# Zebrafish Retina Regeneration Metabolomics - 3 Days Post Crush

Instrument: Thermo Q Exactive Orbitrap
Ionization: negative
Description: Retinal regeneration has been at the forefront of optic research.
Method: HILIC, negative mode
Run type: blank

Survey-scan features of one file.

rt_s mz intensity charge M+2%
747 202.905 8.9e4 - -
747 254.906 4.7e4 - -
748 339.923 1.2e5 - -
748 164.894 5.9e4 - -
748 170.996 5.8e4 - -
748 100.003 4.5e4 - -
749 119.024 4.7e4 - -
749 236.998 4.7e4 - -
749 179.043 4.1e4 - -
750 198.017 1.0e5 - -
750 194.998 6.9e4 - -
750 161.942 5.8e4 - -
750 168.029 4.8e4 - -
750 154.997 4.6e4 - -
750 110.023 3.8e4 - -
751 84.989 1.3e5 - -
751 293.998 9.2e4 - -
751 132.074 5.9e4 - -
751 328.168 5.8e4 - -
751 323.961 5.4e4 - -
751 176.082 5.2e4 - -
751 177.967 4.7e4 - -
752 163.996 9.0e4 - -
752 463.012 5.1e4 - -
754 144.991 8.7e4 - -
754 245.015 5.1e4 - -
755 178.993 7.2e4 - -
755 249.149 4.9e4 - -
755 265.093 4.5e4 - -
755 297.153 4.5e4 - -
755 143.964 3.8e4 - -
756 169.833 6.8e4 - -
756 141.019 6.6e4 - -
756 127.075 6.2e4 - -
756 233.015 6.2e4 - -
756 186.017 5.9e4 - -
756 204.903 5.7e4 - -
756 244.995 4.8e4 - -
756 143.034 4.8e4 - -
756 169.024 4.2e4 - -
759 116.932 7.4e4 - -
759 80.010 7.0e4 - -
760 170.996 6.3e4 - -
761 281.981 5.1e4 - -
762 97.970 1.2e5 - -
762 227.004 7.5e4 - -
762 116.941 6.6e4 - -
763 148.020 8.5e4 - -
764 117.931 1.2e5 - -
764 378.889 4.8e4 - -
764 222.955 4.8e4 - -
764 136.015 4.1e4 - -
765 93.008 5.4e4 - -
765 196.868 5.1e4 - -
765 170.089 4.4e4 - -
766 142.981 1.3e5 - -
766 132.991 1.1e5 - -
766 91.012 7.0e4 - -
766 107.035 6.3e4 - -
766 341.824 4.9e4 - -
766 171.007 4.1e4 - -
767 191.007 9.8e4 - -
767 124.050 8.6e4 - -
767 351.134 5.7e4 - -
767 152.042 5.2e4 - -
767 168.027 4.6e4 - -
767 323.961 4.3e4 - -
768 253.001 1.1e5 - -
768 168.986 1.1e5 - -
768 199.997 6.1e4 - -
768 163.949 5.9e4 - -
768 161.893 5.9e4 - -
768 463.012 5.8e4 - -
768 130.058 4.5e4 - -
769 113.060 5.2e4 - -
769 157.920 5.1e4 - -
769 201.112 4.8e4 - -
770 116.940 9.0e4 - -
770 203.904 5.5e4 - -
770 393.101 5.5e4 - -
770 213.149 5.1e4 - -
770 158.959 5.1e4 - -
770 126.952 4.8e4 - -
770 100.003 4.7e4 - -
770 289.993 4.1e4 - -
771 161.942 6.9e4 - -
771 297.153 5.2e4 - -
771 221.104 5.2e4 - -
771 148.022 5.0e4 - -
772 339.200 8.0e4 - -
772 173.045 5.7e4 - -
772 168.029 4.6e4 - -
772 267.017 4.5e4 - -
773 216.880 6.5e4 - -
773 87.002 6.4e4 - -
774 154.997 4.2e4 - -
775 82.953 6.7e4 - -
775 222.955 5.0e4 - -
775 265.093 4.1e4 - -
776 136.998 6.1e4 - -
777 156.990 5.8e4 - -
777 166.014 4.9e4 - -
777 164.895 4.8e4 - -
778 350.850 6.2e4 - -
778 212.074 4.7e4 - -
778 159.935 4.4e4 - -
780 128.996 4.9e4 - -
780 204.903 4.7e4 - -
782 176.082 4.9e4 - -
782 147.029 4.9e4 - -
782 176.931 4.8e4 - -
782 141.029 4.6e4 - -
783 117.931 1.2e5 - -
783 161.942 6.5e4 - -
783 100.003 5.7e4 - -
784 116.941 8.2e4 - -
784 305.215 7.2e4 - -
784 265.937 6.5e4 - -
784 178.993 5.9e4 - -
784 236.998 5.1e4 - -
784 176.816 4.8e4 - -
784 215.876 4.4e4 - -
784 126.952 4.3e4 - -
785 173.045 5.4e4 - -
785 158.892 5.1e4 - -
785 152.042 4.6e4 - -
786 164.838 6.7e4 - -
786 157.871 5.9e4 - -
787 142.981 1.0e5 - -
787 242.941 4.2e4 - -
788 202.905 8.4e4 - -
788 158.944 7.9e4 - -
788 350.850 7.0e4 - -
788 76.958 6.0e4 - -
789 181.991 7.8e4 - -
789 166.993 7.2e4 - -
789 141.019 6.4e4 - -
789 256.957 5.3e4 - -
789 143.034 5.3e4 - -
790 154.997 4.8e4 - -
790 112.921 4.7e4 - -
790 168.029 4.6e4 - -
790 153.988 4.6e4 - -
790 339.923 4.4e4 - -
791 177.883 4.1e4 - -
791 249.149 3.9e4 - -
792 136.876 8.3e4 - -
793 171.831 6.0e4 - -
793 116.935 5.7e4 - -
793 131.956 4.8e4 - -
793 147.029 4.2e4 - -
794 202.905 7.5e4 - -
794 124.003 6.2e4 - -
794 157.871 5.5e4 - -
795 164.838 1.1e5 - -
795 141.019 6.3e4 - -
795 297.243 5.3e4 - -
795 317.830 4.6e4 - -
796 221.104 5.2e4 - -
796 159.935 4.9e4 - -
796 168.029 4.8e4 - -
796 204.903 4.7e4 - -
797 88.003 5.1e4 - -
797 374.894 4.7e4 - -
798 161.942 5.9e4 - -
798 183.138 4.5e4 - -
798 139.014 4.4e4 - -
799 116.914 9.4e4 - -
799 166.014 6.4e4 - -
799 143.964 6.2e4 - -
799 122.950 6.1e4 - -
799 218.894 5.9e4 - -
799 169.025 5.1e4 - -
799 218.858 4.9e4 - -
800 158.917 6.1e4 - -
800 350.850 4.1e4 - -
802 138.874 8.1e4 - -
802 216.880 7.5e4 - -
802 127.075 6.2e4 - -
802 159.918 5.7e4 - -
802 212.074 5.0e4 - -
803 113.060 5.5e4 - -
803 463.012 5.2e4 - -
803 162.111 4.4e4 - -
804 171.831 7.9e4 - -
804 161.942 7.5e4 - -
804 351.134 5.5e4 - -
804 267.017 5.3e4 - -
804 232.939 4.6e4 - -
805 157.871 6.4e4 - -
808 88.003 5.1e4 - -
809 94.003 4.5e4 - -
810 227.004 5.3e4 - -
811 171.830 7.7e4 - -
811 154.098 6.5e4 - -
811 166.836 6.3e4 - -
811 184.915 5.9e4 - -
811 221.081 5.7e4 - -
811 289.993 4.9e4 - -
811 127.075 4.8e4 - -
812 119.985 8.5e4 - -
812 177.905 7.5e4 - -
812 157.871 7.2e4 - -
812 242.873 6.2e4 - -
812 213.149 4.7e4 - -
812 177.912 4.2e4 - -
813 297.243 5.7e4 - -
813 178.993 5.0e4 - -
814 150.886 1.3e5 - -
814 305.215 5.6e4 - -
814 158.951 4.9e4 - -
815 164.839 1.4e5 - -
815 116.939 9.2e4 - -
815 116.915 7.6e4 - -
815 116.042 5.7e4 - -
815 88.987 4.2e4 - -
816 185.932 4.9e4 - -
816 199.926 4.8e4 - -
817 317.830 5.7e4 - -
818 173.081 6.0e4 - -
818 126.952 5.6e4 - -
818 154.880 5.4e4 - -
818 150.016 5.2e4 - -
818 183.138 4.6e4 - -
818 143.034 4.4e4 - -
819 158.909 9.0e4 - -
819 315.833 6.6e4 - -
820 116.940 8.6e4 - -
821 339.200 7.8e4 - -
821 176.932 6.0e4 - -
821 113.998 5.7e4 - -
821 168.029 5.2e4 - -
822 169.024 6.1e4 - -
823 117.931 1.1e5 - -
823 175.000 6.6e4 - -
823 80.974 6.1e4 - -
823 175.952 5.4e4 - -
823 88.987 5.2e4 - -
823 178.061 4.4e4 - -
825 169.834 5.6e4 - -
825 116.946 5.2e4 - -
826 164.895 5.7e4 - -
826 162.930 5.2e4 - -
826 215.859 4.6e4 - -
827 96.921 6.4e4 - -
827 290.969 6.0e4 - -
827 213.149 4.8e4 - -
827 101.923 4.6e4 - -
827 122.950 4.6e4 - -
829 293.998 6.8e4 - -
829 173.045 5.8e4 - -
829 120.055 5.5e4 - -
829 339.761 5.0e4 - -
829 113.060 4.4e4 - -
829 221.121 4.2e4 - -
830 330.156 8.1e4 - -
830 134.896 6.7e4 - -
830 289.993 5.9e4 - -
830 184.915 5.5e4 - -
830 463.012 5.4e4 - -
831 159.935 5.9e4 - -
831 244.001 5.5e4 - -
831 177.883 5.5e4 - -
831 166.836 5.4e4 - -
831 204.903 4.4e4 - -
831 130.058 4.2e4 - -
832 158.910 6.9e4 - -
832 163.996 5.3e4 - -
833 202.905 9.2e4 - -
833 141.019 6.6e4 - -
833 235.920 5.4e4 - -
833 87.729 5.1e4 - -
833 213.783 5.1e4 - -
833 94.003 5.0e4 - -
833 240.945 4.4e4 - -
834 236.870 6.5e4 - -
834 152.042 5.7e4 - -
835 148.022 5.3e4 - -
835 179.918 5.0e4 - -
835 118.991 4.9e4 - -
835 221.104 4.5e4 - -
836 286.888 5.3e4 - -
836 88.003 5.0e4 - -
836 104.024 5.0e4 - -
838 463.012 6.2e4 - -
838 305.216 6.0e4 - -
838 142.982 5.7e4 - -
838 147.029 5.6e4 - -
838 136.998 5.3e4 - -
840 158.946 6.5e4 - -
840 273.891 6.4e4 - -
840 176.082 5.7e4 - -
840 124.050 5.4e4 - -
840 132.991 5.0e4 - -
841 164.838 1.4e5 - -
841 169.122 6.4e4 - -
841 438.686 6.3e4 - -
841 169.025 5.1e4 - -
841 185.932 4.7e4 - -
842 141.019 5.5e4 - -
843 235.827 5.9e4 - -
843 126.952 5.5e4 - -
843 85.003 5.2e4 - -
844 116.941 7.1e4 - -
844 294.982 6.0e4 - -
844 118.991 5.0e4 - -
845 157.871 8.6e4 - -
845 145.922 6.2e4 - -
845 265.075 5.5e4 - -
847 152.034 7.3e4 - -
847 166.834 6.1e4 - -
847 139.014 4.8e4 - -
847 181.991 4.3e4 - -
848 135.075 6.8e4 - -
848 164.895 5.8e4 - -
848 215.845 5.5e4 - -
848 323.961 5.5e4 - -
848 237.916 5.4e4 - -
849 161.893 5.7e4 - -
849 142.982 5.4e4 - -
849 286.888 5.2e4 - -
849 177.908 5.1e4 - -
849 120.055 4.1e4 - -
850 173.081 6.0e4 - -
850 177.883 5.4e4 - -
850 158.892 4.6e4 - -
851 116.940 1.2e5 - -
851 236.105 6.5e4 - -
851 131.956 5.1e4 - -
852 134.896 7.8e4 - -
852 177.091 4.9e4 - -
853 239.871 6.1e4 - -
853 141.019 5.4e4 - -
853 169.025 5.1e4 - -
854 117.931 1.3e5 - -
854 122.950 5.0e4 - -
854 154.997 4.7e4 - -
855 80.974 5.9e4 - -
855 163.911 4.6e4 - -
856 202.907 6.7e4 - -
857 221.104 7.0e4 - -
857 127.075 6.2e4 - -
857 289.993 5.7e4 - -
857 183.138 5.1e4 - -
858 157.871 1.0e5 - -
858 330.156 5.8e4 - -
858 161.893 5.3e4 - -
858 203.904 5.2e4 - -
858 113.060 5.0e4 - -
858 76.958 4.7e4 - -
859 158.909 8.4e4 - -
859 199.097 6.6e4 - -
861 158.892 5.3e4 - -
861 236.870 5.2e4 - -
862 212.074 7.9e4 - -
862 112.998 6.4e4 - -
862 234.842 6.3e4 - -
862 173.081 6.1e4 - -
863 315.833 5.0e4 - -
863 146.053 4.9e4 - -
864 116.946 8.8e4 - -
864 323.961 4.6e4 - -
865 199.929 6.3e4 - -
866 221.081 5.5e4 - -
867 396.764 7.0e4 - -
867 297.153 6.1e4 - -
867 141.019 5.6e4 - -
869 116.915 7.5e4 - -
869 156.990 6.7e4 - -
870 187.060 7.7e4 - -
870 242.872 5.5e4 - -
871 122.024 6.1e4 - -
872 164.838 1.0e5 - -
872 82.953 6.8e4 - -
872 235.920 6.4e4 - -
872 163.911 5.3e4 - -
872 126.952 4.8e4 - -
872 88.987 3.9e4 - -
874 158.958 1.0e5 - -
874 104.024 5.2e4 - -
874 85.003 5.2e4 - -
875 199.097 7.0e4 - -
875 121.040 6.0e4 - -
875 127.075 5.4e4 - -
875 138.874 5.0e4 - -
875 132.992 4.4e4 - -
876 339.200 5.5e4 - -
876 177.907 5.4e4 - -
876 108.019 5.4e4 - -
876 162.111 4.4e4 - -
877 228.994 7.8e4 - -
877 336.767 7.1e4 - -
877 269.249 5.4e4 - -
877 323.961 4.1e4 - -
879 177.883 5.0e4 - -
879 166.014 4.3e4 - -
880 157.871 6.8e4 - -
880 88.003 5.3e4 - -
881 463.012 5.9e4 - -
881 154.997 4.8e4 - -
